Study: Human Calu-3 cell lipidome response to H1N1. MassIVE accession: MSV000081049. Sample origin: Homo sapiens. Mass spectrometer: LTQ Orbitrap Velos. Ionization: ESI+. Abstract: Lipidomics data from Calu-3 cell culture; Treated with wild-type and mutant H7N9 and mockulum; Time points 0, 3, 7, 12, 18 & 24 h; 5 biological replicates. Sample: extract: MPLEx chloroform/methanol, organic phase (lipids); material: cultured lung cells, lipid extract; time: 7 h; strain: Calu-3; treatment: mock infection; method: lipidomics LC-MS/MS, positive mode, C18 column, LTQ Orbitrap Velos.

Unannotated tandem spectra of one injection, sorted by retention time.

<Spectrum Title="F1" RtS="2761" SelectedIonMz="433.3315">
<mz_values>208.8717 211.0341 289.2199 318.9233 320.9653 321.9595 322.9480 357.6647 415.4785 416.3464</mz_values>
<intensity_values>1142 1782 3672 1966 9999 2401 6689 1543 1431 1741</intensity_values>
</Spectrum>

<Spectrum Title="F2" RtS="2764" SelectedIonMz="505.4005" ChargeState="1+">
<mz_values>263.1225 288.2909 353.1873 375.7051 407.4707 461.4162 473.6877 474.3632 487.2610 488.7174</mz_values>
<intensity_values>3808 3593 6523 5956 7475 4433 6469 5043 7709 9999</intensity_values>
</Spectrum>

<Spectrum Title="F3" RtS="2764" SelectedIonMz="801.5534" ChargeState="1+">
<mz_values>184.0223 410.4647 461.0688 504.5596 532.5947 668.3981 703.6270 745.6747 783.5254 784.5328</mz_values>
<intensity_values>9999 2223 2682 2683 2350 2500 2769 3324 8279 2525</intensity_values>
</Spectrum>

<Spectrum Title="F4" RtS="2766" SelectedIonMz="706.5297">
<mz_values>184.0368 185.0223 186.0256 482.3983 688.7092 689.4852</mz_values>
<intensity_values>9999 2790 1153 785 325 306</intensity_values>
</Spectrum>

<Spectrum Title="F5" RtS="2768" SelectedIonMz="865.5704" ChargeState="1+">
<mz_values>509.4908 612.6055 622.1708 710.0560 768.6696 799.5603 805.5636 809.5216 847.3711 848.4946</mz_values>
<intensity_values>4008 4765 3688 4167 4310 3850 7283 6144 8329 9999</intensity_values>
</Spectrum>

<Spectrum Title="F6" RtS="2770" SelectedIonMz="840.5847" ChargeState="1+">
<mz_values>184.0295 208.0489 735.7327 755.5973 780.5502 782.6719 808.4431 812.6973 822.5543 823.7220</mz_values>
<intensity_values>9999 1424 1683 1736 4160 1833 2588 1460 5507 1243</intensity_values>
</Spectrum>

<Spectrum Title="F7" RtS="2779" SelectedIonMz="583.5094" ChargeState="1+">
<mz_values>267.2128 277.1198 279.2557 285.2055 455.3810 467.4847 491.4833 493.4597 565.4994 566.2977</mz_values>
<intensity_values>988 824 9999 1394 1044 1171 2764 799 6235 834</intensity_values>
</Spectrum>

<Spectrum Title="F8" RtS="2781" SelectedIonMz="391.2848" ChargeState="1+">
<mz_values>148.9439 257.2721 261.1907 265.0152 278.7774 320.1415 329.1564 330.9814 334.3147 373.4475</mz_values>
<intensity_values>2518 4260 3389 3225 2329 2041 1949 8549 3014 9999</intensity_values>
</Spectrum>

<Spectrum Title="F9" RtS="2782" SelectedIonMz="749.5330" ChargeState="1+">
<mz_values>183.9706 185.0080 390.2771 391.3747 392.2987 564.7126 577.4406 651.4764 693.3875 731.5549</mz_values>
<intensity_values>9999 942 2571 1617 626 1532 2073 2342 783 2656</intensity_values>
</Spectrum>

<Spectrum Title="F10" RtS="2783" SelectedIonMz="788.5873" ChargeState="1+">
<mz_values>184.1300 211.0202 390.2348 457.3564 458.4682 634.5383 647.6616 714.5161 732.5524 770.8479</mz_values>
<intensity_values>9999 925 1093 1395 1471 1298 1922 1066 2825 4471</intensity_values>
</Spectrum>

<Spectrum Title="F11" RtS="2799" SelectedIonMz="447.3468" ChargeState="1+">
<mz_values>85.0932 99.1219 141.0824 149.0389 289.0525 307.1742 429.3567</mz_values>
<intensity_values>974 876 5429 707 9999 2339 361</intensity_values>
</Spectrum>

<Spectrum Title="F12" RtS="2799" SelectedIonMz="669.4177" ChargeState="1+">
<mz_values>339.3600 380.3002 507.9439 545.4991 557.2723 559.6001 609.4492 611.6277 637.5576 652.6682</mz_values>
<intensity_values>4601 1475 5000 4746 2420 956 1309 2445 4331 9999</intensity_values>
</Spectrum>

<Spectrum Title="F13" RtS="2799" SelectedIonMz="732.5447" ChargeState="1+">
<mz_values>183.9869 184.9868 185.9662 482.4664</mz_values>
<intensity_values>9999 2829 1297 239</intensity_values>
</Spectrum>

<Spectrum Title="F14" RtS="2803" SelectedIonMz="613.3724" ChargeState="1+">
<mz_values>444.1801 445.1837 499.2400 500.2429 501.2456 556.3061 557.3080</mz_values>
<intensity_values>992 1141 587 4768 9999 419 1981</intensity_values>
</Spectrum>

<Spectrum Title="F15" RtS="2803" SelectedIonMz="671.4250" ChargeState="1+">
<mz_values>184.0728 241.1684 372.8758 375.0898 477.2876 594.4543 612.4818 613.5287 614.4509 653.6362</mz_values>
<intensity_values>4891 1953 1627 5213 2353 1721 9999 6131 2896 8871</intensity_values>
</Spectrum>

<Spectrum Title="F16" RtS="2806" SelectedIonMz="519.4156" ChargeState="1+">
<mz_values>185.1032 331.8315 393.2282 413.2576 414.2139 428.3278 459.3113 501.6093 510.2682</mz_values>
<intensity_values>1367 1216 3537 5677 1744 3874 3266 9999 5942</intensity_values>
</Spectrum>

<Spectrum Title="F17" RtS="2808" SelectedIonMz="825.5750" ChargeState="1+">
<mz_values>184.2050 341.3009 431.1264 438.3047 537.3820 576.4945 701.6320 765.3556 766.6414 807.6179</mz_values>
<intensity_values>4388 9999 2968 4865 7669 6501 4670 5347 7747 3763</intensity_values>
</Spectrum>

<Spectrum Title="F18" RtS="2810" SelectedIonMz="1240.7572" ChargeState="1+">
<mz_values>776.9482 833.7166 949.5491 1143.0640 1178.7148 1182.9772 1204.5096 1210.4578 1222.8263 1223.6884</mz_values>
<intensity_values>2320 1804 9999 1483 1666 2005 2178 2306 4572 1605</intensity_values>
</Spectrum>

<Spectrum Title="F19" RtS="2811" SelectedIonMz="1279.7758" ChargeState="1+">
<mz_values>343.2708 615.9254 627.6948 844.5863 869.4615 909.6427 1219.0443 1219.7914 1261.6250 1262.8378</mz_values>
<intensity_values>5437 9999 8505 7283 4750 4006 3351 4850 8554 8185</intensity_values>
</Spectrum>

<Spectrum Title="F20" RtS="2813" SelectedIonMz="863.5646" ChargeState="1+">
<mz_values>503.4713 541.2333 593.6422 603.5887 618.4205 677.7310 693.1984 708.7521 845.5972 846.6787</mz_values>
<intensity_values>2497 2130 1913 7133 2059 1681 1667 2568 9999 5014</intensity_values>
</Spectrum>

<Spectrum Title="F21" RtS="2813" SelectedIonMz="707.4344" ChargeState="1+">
<mz_values>184.0233 185.0577 186.0985 482.4594 483.4317 567.5959 690.5934 691.5828</mz_values>
<intensity_values>9999 360 310 546 231 219 6782 1061</intensity_values>
</Spectrum>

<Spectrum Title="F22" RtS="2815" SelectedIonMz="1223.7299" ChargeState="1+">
<mz_values>499.4085 500.3921 556.3906 557.4512 611.3743 612.4603 613.4507 979.5461 1090.0455 1180.0516</mz_values>
<intensity_values>4054 6684 4471 4576 7861 9999 8930 3738 3402 2800</intensity_values>
</Spectrum>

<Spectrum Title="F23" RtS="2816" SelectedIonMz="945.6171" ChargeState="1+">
<mz_values>319.1826 363.1802 592.4698 593.4777 627.6882 641.2169 685.6733 908.7738 926.8293 927.7189</mz_values>
<intensity_values>2043 3654 4929 3706 5605 3540 2697 2649 6371 9999</intensity_values>
</Spectrum>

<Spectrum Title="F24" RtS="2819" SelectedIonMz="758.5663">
<mz_values>184.0409 185.0183 186.0833 281.0471 340.4210 676.4976 698.4840 699.6300 724.4491 740.3481</mz_values>
<intensity_values>9999 2167 394 390 432 680 438 594 541 1059</intensity_values>
</Spectrum>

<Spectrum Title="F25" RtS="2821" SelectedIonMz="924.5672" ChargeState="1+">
<mz_values>124.9994 184.0729 199.1323 215.1287 280.9733 298.9825 341.3038 343.1938 469.7318 732.4116</mz_values>
<intensity_values>510 9999 1180 643 1349 1661 1061 3625 478 569</intensity_values>
</Spectrum>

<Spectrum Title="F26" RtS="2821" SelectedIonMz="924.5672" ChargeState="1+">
<mz_values>298.0597 343.2882 567.2005 568.7317 585.3922 664.0483 665.8021 827.6997 850.0098 906.9089</mz_values>
<intensity_values>2086 3735 2668 1684 3681 6962 1763 1592 1725 9999</intensity_values>
</Spectrum>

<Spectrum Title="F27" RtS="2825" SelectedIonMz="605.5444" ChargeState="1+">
<mz_values>263.2616 264.2630 265.1608 266.2994 267.2794 268.2267 319.3909 320.2745 321.3166 531.6245</mz_values>
<intensity_values>2321 4330 9999 2247 5845 2002 2876 6503 5473 2863</intensity_values>
</Spectrum>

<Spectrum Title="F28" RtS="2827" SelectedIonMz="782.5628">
<mz_values>184.0915 184.9933 186.0950 433.7001 480.3319 564.4351 723.3591 755.6281 764.6586 774.1781</mz_values>
<intensity_values>9999 766 867 603 976 594 742 1395 2854 2668</intensity_values>
</Spectrum>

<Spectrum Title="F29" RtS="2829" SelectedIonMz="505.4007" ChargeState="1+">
<mz_values>267.1463 277.1115 334.9706 385.2059 428.1109 445.3932 459.4808 487.5045 488.3714 496.7451</mz_values>
<intensity_values>3028 2107 5097 2124 3650 3576 2817 9999 3488 7982</intensity_values>
</Spectrum>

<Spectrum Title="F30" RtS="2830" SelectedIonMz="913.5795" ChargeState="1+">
<mz_values>184.0730 213.1629 283.0185 284.0217 285.0222 313.2518 341.3048 369.2783 387.2889 653.5493</mz_values>
<intensity_values>9149 909 9999 3711 3093 3542 4431 8803 1075 5566</intensity_values>
</Spectrum>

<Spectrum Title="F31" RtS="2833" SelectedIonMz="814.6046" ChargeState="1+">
<mz_values>184.1726 290.2892 475.3021 479.3060 634.6385 716.4620 728.1512 781.5862 796.5939 808.3090</mz_values>
<intensity_values>6611 1916 2326 3622 1828 2835 3302 2369 9999 3742</intensity_values>
</Spectrum>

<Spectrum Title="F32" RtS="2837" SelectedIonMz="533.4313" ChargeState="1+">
<mz_values>227.0439 378.7495 397.2683 401.3505 459.6634 475.0172 490.4127 517.3688 518.1710 530.0039</mz_values>
<intensity_values>6052 9999 7147 3430 3184 3560 4778 3361 6274 4485</intensity_values>
</Spectrum>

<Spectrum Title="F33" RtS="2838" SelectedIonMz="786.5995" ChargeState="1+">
<mz_values>184.0432 471.3217 482.5011 503.2014 568.3822 569.3879 601.5779 603.5562 727.5905 768.6761</mz_values>
<intensity_values>9999 1765 3948 1637 2953 2450 1508 1431 3403 6382</intensity_values>
</Spectrum>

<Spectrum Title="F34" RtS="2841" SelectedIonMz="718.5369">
<mz_values>184.0181 185.0087 595.5337</mz_values>
<intensity_values>9999 640 1527</intensity_values>
</Spectrum>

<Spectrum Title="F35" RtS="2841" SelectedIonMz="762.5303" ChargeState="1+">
<mz_values>183.9996 185.0603 508.4941 577.5697 621.5603 664.5647 744.6063</mz_values>
<intensity_values>2614 204 985 9999 1150 316 671</intensity_values>
</Spectrum>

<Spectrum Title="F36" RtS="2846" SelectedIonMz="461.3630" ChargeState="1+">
<mz_values>99.1070 141.1170 148.9799 155.0799 289.1171 301.7072 303.1861 307.2255 321.2185 443.4360</mz_values>
<intensity_values>1369 4289 942 5131 9999 270 9135 2719 1926 578</intensity_values>
</Spectrum>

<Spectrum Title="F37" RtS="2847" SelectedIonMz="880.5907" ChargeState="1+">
<mz_values>184.1290 599.7268 623.6236 651.6437 793.6765 820.6752 821.7019 822.5652 827.4602 863.1788</mz_values>
<intensity_values>1835 1127 995 1055 9999 1341 3437 1064 958 1684</intensity_values>
</Spectrum>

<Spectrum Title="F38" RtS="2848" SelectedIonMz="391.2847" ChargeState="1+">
<mz_values>113.1389 149.0356 163.1387 167.0394 241.1789 251.1608 261.2065 279.2245 293.1711 373.2603</mz_values>
<intensity_values>4511 9999 1196 2849 962 1726 1789 8598 991 3122</intensity_values>
</Spectrum>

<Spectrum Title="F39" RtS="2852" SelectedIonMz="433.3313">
<mz_values>208.9178 210.9681 318.9219 320.8899 321.8979 322.9174 324.0568 344.0558 345.1333 396.9529</mz_values>
<intensity_values>669 563 922 9999 948 8378 454 503 1983 573</intensity_values>
</Spectrum>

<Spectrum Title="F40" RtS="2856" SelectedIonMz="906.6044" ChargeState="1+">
<mz_values>286.9526 355.0993 429.1841 625.7212 627.5848 821.8580 846.7799 847.7438 860.6234 888.7145</mz_values>
<intensity_values>9560 2333 3784 3767 2032 1824 2995 3808 1672 9999</intensity_values>
</Spectrum>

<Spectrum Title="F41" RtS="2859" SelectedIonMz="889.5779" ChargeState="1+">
<mz_values>563.4160 627.5916 628.6837 629.4955 647.7321 830.5442 833.4796 870.9741 871.7172 872.6121</mz_values>
<intensity_values>2266 2296 3068 9999 3379 4366 2235 3170 6549 4409</intensity_values>
</Spectrum>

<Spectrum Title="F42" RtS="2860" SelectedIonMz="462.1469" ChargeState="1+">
<mz_values>140.9455 149.0449 204.1696 237.8660 341.0147 342.0171 359.0274 360.0284 430.0886 454.3257</mz_values>
<intensity_values>732 2153 662 621 2990 6874 3745 9999 2372 576</intensity_values>
</Spectrum>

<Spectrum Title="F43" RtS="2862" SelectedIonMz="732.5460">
<mz_values>184.0257 185.0147 186.0201 578.7068 714.8130 715.6882</mz_values>
<intensity_values>9999 2868 1005 243 298 213</intensity_values>
</Spectrum>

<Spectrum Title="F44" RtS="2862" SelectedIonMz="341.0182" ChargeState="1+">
<mz_values>91.0575 95.0856 324.9863 341.0175</mz_values>
<intensity_values>380 222 9999 8871</intensity_values>
</Spectrum>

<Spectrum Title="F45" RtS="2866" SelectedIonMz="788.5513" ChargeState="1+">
<mz_values>183.9771 343.1574 442.2484 504.0598 582.6006 585.7904 605.4315 662.5990 745.7230 770.7081</mz_values>
<intensity_values>8762 1942 2149 3178 2877 1763 2000 2071 2461 9999</intensity_values>
</Spectrum>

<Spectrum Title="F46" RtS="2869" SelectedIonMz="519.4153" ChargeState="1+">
<mz_values>351.3443 401.3377 413.0790 459.7911 487.1394 492.1864 501.4815 502.4444 503.2125 504.3400</mz_values>
<intensity_values>1284 1391 1439 1181 1700 1564 9999 3097 3050 3637</intensity_values>
</Spectrum>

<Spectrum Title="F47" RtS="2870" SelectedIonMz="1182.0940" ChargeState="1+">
<mz_values>596.5359 701.3049 734.3879 875.8757 1039.5282 1122.7590 1124.8752 1138.9655 1149.9884 1165.0490</mz_values>
<intensity_values>1450 6347 1577 1251 1888 1661 1293 1788 2219 9999</intensity_values>
</Spectrum>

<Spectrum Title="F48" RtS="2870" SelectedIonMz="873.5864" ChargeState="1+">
<mz_values>120.9659 124.0371 184.0730 185.0770 222.0134 265.0096 283.0186 591.5331 613.5688 674.5136</mz_values>
<intensity_values>565 256 4243 421 3244 231 9999 2292 391 540</intensity_values>
</Spectrum>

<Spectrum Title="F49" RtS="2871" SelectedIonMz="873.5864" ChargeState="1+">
<mz_values>222.0847 282.9928 591.5928 613.6011 652.4889 674.6658 688.6593 772.5748 775.5072 855.5037</mz_values>
<intensity_values>748 7343 3408 9999 658 945 720 1847 578 1025</intensity_values>
</Spectrum>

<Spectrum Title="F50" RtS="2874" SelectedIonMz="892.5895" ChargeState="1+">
<mz_values>564.2476 638.2897 679.4659 709.5393 794.6680 805.6567 833.6141 860.6141 873.5195 874.8517</mz_values>
<intensity_values>5196 2339 3149 2843 3520 9999 3156 3747 3277 6237</intensity_values>
</Spectrum>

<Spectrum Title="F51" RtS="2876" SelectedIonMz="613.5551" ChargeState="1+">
<mz_values>141.1161 155.0943 169.1225 217.1855 263.2782 281.2677 297.2820 329.3528 371.3549 613.5521</mz_values>
<intensity_values>1250 1261 1667 1349 1233 9999 5849 1260 4890 4257</intensity_values>
</Spectrum>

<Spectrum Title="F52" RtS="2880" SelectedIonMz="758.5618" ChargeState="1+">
<mz_values>184.0166 184.9978 186.0036 503.1378</mz_values>
<intensity_values>9999 2802 1064 277</intensity_values>
</Spectrum>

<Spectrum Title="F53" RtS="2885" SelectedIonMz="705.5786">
<mz_values>183.9904 184.9835 186.0881 687.5943</mz_values>
<intensity_values>9999 2795 758 1199</intensity_values>
</Spectrum>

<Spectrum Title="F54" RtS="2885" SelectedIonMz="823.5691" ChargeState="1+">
<mz_values>432.0688 483.5073 548.5867 628.8423 638.3252 725.5217 763.1095 764.8483 780.6802 819.4681</mz_values>
<intensity_values>6224 8265 8087 5308 4852 9999 7354 5433 5643 6997</intensity_values>
</Spectrum>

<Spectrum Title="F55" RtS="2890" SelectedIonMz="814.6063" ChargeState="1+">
<mz_values>184.1390 185.0503 509.5128 510.4948 671.6927 716.5873 725.8101 755.5544 796.6285 797.6127</mz_values>
<intensity_values>7114 1147 2423 1179 667 9999 699 2365 6249 3186</intensity_values>
</Spectrum>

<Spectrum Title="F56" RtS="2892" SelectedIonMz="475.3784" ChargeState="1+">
<mz_values>169.0796 218.1404 335.2709 339.2518 355.4369 377.1192 382.9189 388.2685 419.2825</mz_values>
<intensity_values>1931 1287 1442 1871 686 3364 1087 4698 9999</intensity_values>
</Spectrum>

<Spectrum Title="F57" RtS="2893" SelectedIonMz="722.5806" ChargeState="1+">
<mz_values>184.0132 520.7410 598.6003 679.4811 693.1058 694.2225 703.5156 704.4191 705.5579 722.5784</mz_values>
<intensity_values>1981 417 381 261 2103 620 291 751 818 9999</intensity_values>
</Spectrum>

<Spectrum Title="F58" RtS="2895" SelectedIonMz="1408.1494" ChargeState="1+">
<mz_values>686.5996 703.6493 704.6178 705.6049 717.6107 718.6351 886.6826 887.6781 888.6849</mz_values>
<intensity_values>373 7904 9999 3361 372 558 4692 7470 3244</intensity_values>
</Spectrum>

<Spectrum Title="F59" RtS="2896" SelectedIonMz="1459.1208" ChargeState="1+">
<mz_values>685.7008 703.6287 717.7101 755.9410 756.6332 770.6721 880.6594 886.7561 939.6465 940.7378</mz_values>
<intensity_values>231 5649 396 280 8881 914 253 209 9999 225</intensity_values>
</Spectrum>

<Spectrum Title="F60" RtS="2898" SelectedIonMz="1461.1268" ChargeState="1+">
<mz_values>703.6819 704.6450 705.6474 756.6504 757.6313 758.6194 771.6177 939.6923 940.7072 941.7644</mz_values>
<intensity_values>4699 4919 1019 5834 6850 1804 919 5624 9999 2849</intensity_values>
</Spectrum>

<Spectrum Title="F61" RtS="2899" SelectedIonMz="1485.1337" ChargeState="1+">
<mz_values>703.5967 704.5558 717.6992 780.6072 781.6037 782.5944 796.6088 963.6392 964.7102 965.6323</mz_values>
<intensity_values>5615 685 339 1063 1177 7983 921 954 1537 9999</intensity_values>
</Spectrum>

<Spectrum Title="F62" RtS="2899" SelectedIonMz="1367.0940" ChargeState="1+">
<mz_values>664.5696 678.6259 685.7214 703.6102 717.6486 847.6171 848.3145 886.6544</mz_values>
<intensity_values>9999 954 230 6020 381 7992 253 494</intensity_values>
</Spectrum>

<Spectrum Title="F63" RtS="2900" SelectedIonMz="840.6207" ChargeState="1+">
<mz_values>184.0354 185.0953 409.2857 574.3181 655.4637 742.3683 766.5308 781.5453 794.5546 822.6672</mz_values>
<intensity_values>9263 887 933 1956 1534 920 1500 9999 1010 7238</intensity_values>
</Spectrum>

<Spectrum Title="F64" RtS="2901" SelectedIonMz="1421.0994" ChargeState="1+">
<mz_values>664.5745 665.5336 703.6210 717.8926 718.6109 732.6448 756.6152 757.6819 770.8004 901.6460</mz_values>
<intensity_values>2020 498 5644 724 7065 878 1681 637 291 9999</intensity_values>
</Spectrum>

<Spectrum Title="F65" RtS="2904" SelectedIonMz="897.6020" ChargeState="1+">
<mz_values>265.0685 283.1665 637.6173 712.6221 800.5786 811.7664 853.6317 865.9479 879.7220 880.7334</mz_values>
<intensity_values>1519 1776 9999 2812 1570 1629 1566 1509 2993 4029</intensity_values>
</Spectrum>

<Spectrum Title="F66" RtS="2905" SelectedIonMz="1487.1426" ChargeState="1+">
<mz_values>703.6287 704.6449 705.6346 782.6179 783.6331 784.5939 797.6313 965.6798 966.7185 967.7469</mz_values>
<intensity_values>3940 4255 751 5497 7226 1605 873 6235 9999 2470</intensity_values>
</Spectrum>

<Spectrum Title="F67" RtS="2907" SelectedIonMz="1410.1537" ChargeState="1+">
<mz_values>124.9997 184.0731 185.0767 186.0774 1297.7247</mz_values>
<intensity_values>460 9999 2070 1169 213</intensity_values>
</Spectrum>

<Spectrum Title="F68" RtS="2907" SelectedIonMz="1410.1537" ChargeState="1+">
<mz_values>703.6140 704.6140 705.6661 706.6529 707.6956 886.6305 887.6982 888.7125 889.7344 890.7050</mz_values>
<intensity_values>2389 6733 9999 7280 2453 883 3213 6269 7714 2990</intensity_values>
</Spectrum>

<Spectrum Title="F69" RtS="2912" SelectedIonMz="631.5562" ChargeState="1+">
<mz_values>272.2710 339.2865 340.2603 341.2812 342.3661 345.3253 346.2534 347.2319 557.6440 613.5891</mz_values>
<intensity_values>2451 2556 6802 7068 2082 3930 9999 6646 1825 1823</intensity_values>
</Spectrum>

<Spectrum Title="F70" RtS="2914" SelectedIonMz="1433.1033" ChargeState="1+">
<mz_values>685.7170 703.6270 717.7220 728.6244 730.5778 744.6135 913.6245 914.3956 1081.3704</mz_values>
<intensity_values>203 5341 285 210 7773 731 9999 396 240</intensity_values>
</Spectrum>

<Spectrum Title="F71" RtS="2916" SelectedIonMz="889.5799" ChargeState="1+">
<mz_values>583.5121 588.5061 629.5903 647.5164 689.7214 706.5669 759.5258 830.7788 854.4556 871.6577</mz_values>
<intensity_values>2527 1388 9999 1439 1218 2234 1095 1793 1268 4216</intensity_values>
</Spectrum>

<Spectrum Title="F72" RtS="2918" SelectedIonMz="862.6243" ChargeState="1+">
<mz_values>520.5587 677.5980 750.5903 764.6469 802.4476 803.6993 806.6348 818.7423 844.7451 854.2157</mz_values>
<intensity_values>1335 9999 1487 1830 606 4975 2649 851 4143 1191</intensity_values>
</Spectrum>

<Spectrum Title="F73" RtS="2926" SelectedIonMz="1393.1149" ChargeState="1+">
<mz_values>685.6868 689.7064 690.5490 703.5814 704.6699 717.7120 873.5851 886.6428 1334.0853</mz_values>
<intensity_values>253 208 9999 5449 1352 605 9228 686 350</intensity_values>
</Spectrum>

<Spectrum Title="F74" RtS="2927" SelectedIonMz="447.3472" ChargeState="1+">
<mz_values>85.0841 99.1242 141.0726 149.0201 289.0634 307.1420</mz_values>
<intensity_values>1079 828 5786 265 9999 3259</intensity_values>
</Spectrum>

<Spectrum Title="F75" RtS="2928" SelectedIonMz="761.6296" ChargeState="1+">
<mz_values>184.0912 185.1189 283.2141 523.4231 576.6304 621.9634 663.5127 702.6516 703.6606 743.6908</mz_values>
<intensity_values>9999 564 463 716 2433 503 1608 449 1919 900</intensity_values>
</Spectrum>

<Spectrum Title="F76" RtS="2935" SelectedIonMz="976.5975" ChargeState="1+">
<mz_values>350.1834 356.0618 394.1584 689.5463 716.5531 718.5374 782.5956 918.7257 957.8654 958.8295</mz_values>
<intensity_values>3865 3613 3602 3997 8318 3775 9999 3286 3532 4522</intensity_values>
</Spectrum>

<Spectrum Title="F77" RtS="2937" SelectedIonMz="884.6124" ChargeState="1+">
<mz_values>184.0609 258.0583 283.0486 351.3020 624.7783 627.6162 662.8855 783.6384 825.6790 866.8488</mz_values>
<intensity_values>9999 4187 4460 2002 1744 5051 1809 7801 5307 7317</intensity_values>
</Spectrum>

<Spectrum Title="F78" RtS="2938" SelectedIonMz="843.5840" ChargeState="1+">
<mz_values>184.0730 185.0779 219.1740 252.2674 264.2682 282.2768 325.1589 343.1678 520.5092 661.4243</mz_values>
<intensity_values>9999 289 243 286 3752 380 231 783 365 7524</intensity_values>
</Spectrum>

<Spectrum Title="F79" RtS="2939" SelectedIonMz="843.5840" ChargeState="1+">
<mz_values>184.0996 264.2079 502.5150 520.6588 562.2652 659.6006 661.5068 662.6486 784.9204 785.5588</mz_values>
<intensity_values>916 1362 1972 752 794 644 9999 1708 655 1434</intensity_values>
</Spectrum>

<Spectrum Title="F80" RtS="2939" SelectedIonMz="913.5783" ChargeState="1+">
<mz_values>184.0730 185.0771 265.0083 283.0186 284.0216 285.0230 295.2415 313.2531 341.3053 369.2765</mz_values>
<intensity_values>9076 834 519 9999 2455 1131 1415 2259 2096 1866</intensity_values>
</Spectrum>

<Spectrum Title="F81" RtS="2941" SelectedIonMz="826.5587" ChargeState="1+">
<mz_values>184.0804 185.0057 306.0195 464.2789 528.0851 616.6837 763.9863 767.4460 770.5543 808.5779</mz_values>
<intensity_values>6344 2852 2616 1690 4690 3504 2444 1625 2175 9999</intensity_values>
</Spectrum>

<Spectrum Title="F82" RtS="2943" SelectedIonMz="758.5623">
<mz_values>184.0178 185.0513 186.0755 699.6361</mz_values>
<intensity_values>9999 2390 760 567</intensity_values>
</Spectrum>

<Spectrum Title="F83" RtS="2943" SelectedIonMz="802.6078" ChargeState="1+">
<mz_values>184.0687 476.4012 550.1414 678.6029 725.5255 732.4132 743.6200 759.3616 780.2257 784.5519</mz_values>
<intensity_values>9999 2504 2837 2420 2949 4587 6414 4776 2771 6831</intensity_values>
</Spectrum>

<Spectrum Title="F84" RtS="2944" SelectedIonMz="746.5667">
<mz_values>183.9996 185.0916 463.4691 518.4295 621.9341 622.6901 728.3234</mz_values>
<intensity_values>9999 1229 282 200 840 2568 447</intensity_values>
</Spectrum>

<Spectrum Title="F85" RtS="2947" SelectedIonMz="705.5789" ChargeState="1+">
<mz_values>124.9998 184.0732 185.0768 186.0775</mz_values>
<intensity_values>275 9999 2700 1095</intensity_values>
</Spectrum>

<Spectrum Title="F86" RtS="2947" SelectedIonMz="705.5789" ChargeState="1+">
<mz_values>184.0275 185.0334 186.1084 687.7014</mz_values>
<intensity_values>9999 2788 822 1066</intensity_values>
</Spectrum>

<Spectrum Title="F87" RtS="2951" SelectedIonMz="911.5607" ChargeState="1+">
<mz_values>282.9831 627.3175 629.5990 651.5366 669.5892</mz_values>
<intensity_values>4006 206 1843 9999 485</intensity_values>
</Spectrum>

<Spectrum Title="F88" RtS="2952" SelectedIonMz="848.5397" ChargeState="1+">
<mz_values>221.9586 341.3919 566.7340 627.5976 649.5688 663.4875 665.5389 747.5229 761.6176 789.6326</mz_values>
<intensity_values>9999 254 238 1632 7118 347 217 7157 223 376</intensity_values>
</Spectrum>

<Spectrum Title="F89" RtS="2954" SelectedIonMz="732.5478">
<mz_values>183.9859 185.0370 186.0673 537.6629 538.4564 715.4716</mz_values>
<intensity_values>9999 1833 610 212 265 211</intensity_values>
</Spectrum>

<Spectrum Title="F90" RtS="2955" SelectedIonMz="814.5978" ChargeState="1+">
<mz_values>183.9356 516.2942 530.2952 631.2964 649.4291 716.5945 729.5452 742.6873 796.8062 814.5994</mz_values>
<intensity_values>5844 1175 1376 1148 1170 9999 1482 1067 4160 7319</intensity_values>
</Spectrum>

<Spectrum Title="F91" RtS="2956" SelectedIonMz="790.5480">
<mz_values>183.9837 603.7394 604.6183 605.5510 649.6208 650.6382 692.5634 731.6315 747.6697 772.6617</mz_values>
<intensity_values>9999 988 649 4394 6049 543 3222 1004 393 7997</intensity_values>
</Spectrum>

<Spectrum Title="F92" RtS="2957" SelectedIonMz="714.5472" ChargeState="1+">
<mz_values>183.9772 375.2084 573.5311 574.4388 654.6378 655.6539 671.4285</mz_values>
<intensity_values>9916 204 9999 294 347 875 263</intensity_values>
</Spectrum>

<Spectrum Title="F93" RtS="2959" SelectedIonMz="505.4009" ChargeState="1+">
<mz_values>155.0309 176.1659 282.9757 323.9556 352.9949 446.3017 485.3323 487.4522 490.7535 496.3320</mz_values>
<intensity_values>1985 3232 3598 1715 5093 9999 2272 5438 9699 3004</intensity_values>
</Spectrum>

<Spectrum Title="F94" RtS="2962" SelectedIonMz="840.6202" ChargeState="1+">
<mz_values>183.9671 237.9668 653.5884 654.6710 655.5724 699.5793 739.5680 780.4205 781.5093 822.6760</mz_values>
<intensity_values>9789 1913 2131 2296 9999 3327 1871 706 3022 7646</intensity_values>
</Spectrum>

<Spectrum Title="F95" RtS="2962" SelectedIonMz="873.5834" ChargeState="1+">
<mz_values>184.0728 185.0766 269.2262 283.0185 284.0216 287.2373 394.3413 810.4332 845.7423 873.5839</mz_values>
<intensity_values>9999 1235 1111 4831 1025 704 638 648 640 1601</intensity_values>
</Spectrum>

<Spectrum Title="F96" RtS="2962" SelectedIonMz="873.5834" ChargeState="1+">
<mz_values>283.0800 284.2087 589.4681 590.7628 591.6653 613.6396 688.7784 786.5427 813.9218 855.6125</mz_values>
<intensity_values>2269 510 506 1434 3330 9999 1506 758 939 1925</intensity_values>
</Spectrum>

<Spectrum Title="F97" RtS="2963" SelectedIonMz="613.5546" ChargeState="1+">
<mz_values>187.1380 203.1673 253.2273 269.1317 271.1561 287.2253 309.2771 327.3339 343.3816 381.4352</mz_values>
<intensity_values>875 2689 982 9999 1303 1622 2120 1531 1128 1124</intensity_values>
</Spectrum>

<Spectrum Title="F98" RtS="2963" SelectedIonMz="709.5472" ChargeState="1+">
<mz_values>124.9998 184.0732 185.0768 186.0775 187.0813</mz_values>
<intensity_values>239 9999 3637 2834 381</intensity_values>
</Spectrum>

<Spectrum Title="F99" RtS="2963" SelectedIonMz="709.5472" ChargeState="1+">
<mz_values>184.0321 185.0120 186.0362 187.0955 691.5438</mz_values>
<intensity_values>9999 4025 3122 470 240</intensity_values>
</Spectrum>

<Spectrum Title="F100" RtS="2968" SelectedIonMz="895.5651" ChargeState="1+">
<mz_values>282.9720 429.2844 613.6038 635.5912 653.5934 715.4921</mz_values>
<intensity_values>3864 231 9999 8280 1360 207</intensity_values>
</Spectrum>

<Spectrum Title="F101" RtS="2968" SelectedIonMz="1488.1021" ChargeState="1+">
<mz_values>706.5819 720.5940 782.6018 783.5692 796.6492 889.6792 965.7042 966.7618 967.7581 1429.1550</mz_values>
<intensity_values>7602 1162 9999 439 1631 414 727 337 427 371</intensity_values>
</Spectrum>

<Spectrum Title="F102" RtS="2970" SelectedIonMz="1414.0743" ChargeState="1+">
<mz_values>706.6057 707.5891 708.5939 720.6016 721.5897 722.6022 889.6510 890.6998 1354.0995 1355.0914</mz_values>
<intensity_values>8100 9999 2385 1193 1514 388 377 621 374 284</intensity_values>
</Spectrum>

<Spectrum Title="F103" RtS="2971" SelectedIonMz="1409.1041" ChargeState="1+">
<mz_values>685.6418 703.6082 705.6312 706.5596 717.6917 720.5743 889.5894</mz_values>
<intensity_values>259 6342 215 7660 447 895 9999</intensity_values>
</Spectrum>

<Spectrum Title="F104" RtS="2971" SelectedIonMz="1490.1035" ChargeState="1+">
<mz_values>706.5787 707.5679 708.5479 720.5892 721.5895 782.6341 783.6093 784.6032 796.6187 797.6461</mz_values>
<intensity_values>6777 6830 1247 931 1254 7621 9999 2394 1133 1522</intensity_values>
</Spectrum>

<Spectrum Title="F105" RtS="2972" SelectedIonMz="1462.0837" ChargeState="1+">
<mz_values>706.6038 720.5869 756.6142 757.6774 770.6492 791.7583 889.6646 939.7269 941.7627 1403.0924</mz_values>
<intensity_values>8183 1390 9999 282 1420 201 374 740 208 498</intensity_values>
</Spectrum>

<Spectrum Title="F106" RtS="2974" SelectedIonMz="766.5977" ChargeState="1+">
<mz_values>146.9817 184.0730 185.0765 339.2890 340.2928 561.4876 583.4696 625.5089 668.4586 707.4559</mz_values>
<intensity_values>1804 9999 681 283 430 564 1273 906 1859 327</intensity_values>
</Spectrum>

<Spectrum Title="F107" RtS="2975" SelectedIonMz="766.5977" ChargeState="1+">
<mz_values>184.0930 583.5485 623.7034 624.5110 625.5994 668.5198 707.5334 708.6036 748.6304 749.5875</mz_values>
<intensity_values>1539 1886 273 875 6869 3803 9999 1971 488 290</intensity_values>
</Spectrum>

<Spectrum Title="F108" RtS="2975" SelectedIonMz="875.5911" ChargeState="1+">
<mz_values>591.0603 613.5488 614.5213 615.6438 689.4647 690.7063 815.5267 816.6898 819.6409 857.6486</mz_values>
<intensity_values>1755 4172 6508 9999 1503 3986 3120 3015 1957 1726</intensity_values>
</Spectrum>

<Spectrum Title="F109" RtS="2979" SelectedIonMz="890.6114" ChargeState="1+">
<mz_values>526.4993 660.3865 661.3667 662.4263 707.5204 728.6564 808.6381 830.4845 831.5925 872.6162</mz_values>
<intensity_values>1977 2068 4805 3810 5461 5472 2080 2002 6353 9999</intensity_values>
</Spectrum>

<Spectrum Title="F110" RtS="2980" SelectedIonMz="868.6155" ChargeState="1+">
<mz_values>183.9693 564.1520 683.5205 685.5840 770.6584 781.5731 808.5503 809.5408 850.5455 851.3840</mz_values>
<intensity_values>1697 2622 3076 9999 1835 2549 5224 2780 4958 2727</intensity_values>
</Spectrum>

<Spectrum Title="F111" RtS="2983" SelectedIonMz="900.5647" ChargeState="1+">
<mz_values>283.0418 577.4733 639.7865 640.6218 706.7970 715.4993 728.7073 820.5221 841.6617 882.6768</mz_values>
<intensity_values>1721 1267 1579 9999 2162 8012 1076 995 1328 5815</intensity_values>
</Spectrum>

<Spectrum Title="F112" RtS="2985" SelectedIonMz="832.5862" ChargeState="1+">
<mz_values>183.9766 221.9290 450.3284 526.3824 546.5239 649.5702 731.5996 745.4349 746.5170 773.5291</mz_values>
<intensity_values>9999 1288 246 283 327 570 1029 2085 276 1911</intensity_values>
</Spectrum>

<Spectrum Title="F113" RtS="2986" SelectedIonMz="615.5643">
<mz_values>203.1868 204.1819 269.1410 270.1840 271.1588 288.1481 289.2267 307.2360 597.4492 598.5856</mz_values>
<intensity_values>3081 2161 4435 5952 2589 2600 5948 9999 6504 3628</intensity_values>
</Spectrum>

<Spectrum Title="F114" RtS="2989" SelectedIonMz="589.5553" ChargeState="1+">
<mz_values>191.1865 237.1745 253.3198 263.2273 291.2412 309.3514 379.4160 483.3192 571.5192 583.9361</mz_values>
<intensity_values>3162 3986 9999 5198 5473 5865 4798 3014 8558 5901</intensity_values>
</Spectrum>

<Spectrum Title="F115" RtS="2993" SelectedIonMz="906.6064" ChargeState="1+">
<mz_values>429.2008 626.5226 641.7553 788.5262 820.1130 846.7405 847.7905 848.5880 850.6647 870.7133</mz_values>
<intensity_values>1395 1391 1717 1307 1209 5278 9999 2103 2959 2430</intensity_values>
</Spectrum>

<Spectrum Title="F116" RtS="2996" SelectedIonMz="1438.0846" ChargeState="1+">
<mz_values>706.5717 707.7182 720.6117 730.6470 732.5569 733.3398 746.6184 889.7056 915.6827 1379.0789</mz_values>
<intensity_values>8832 369 1363 202 9999 432 1367 532 757 575</intensity_values>
</Spectrum>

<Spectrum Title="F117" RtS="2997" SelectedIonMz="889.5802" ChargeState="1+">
<mz_values>283.0067 284.0623 623.2538 628.9055 629.6501 804.1426 804.9586 830.1200 871.5327 872.3859</mz_values>
<intensity_values>4687 2914 3385 2511 9999 2289 2401 5967 7021 3951</intensity_values>
</Spectrum>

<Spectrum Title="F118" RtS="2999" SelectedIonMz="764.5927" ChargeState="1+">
<mz_values>184.0729 337.2725 339.2886 623.5012 666.4576</mz_values>
<intensity_values>9999 288 736 1091 1290</intensity_values>
</Spectrum>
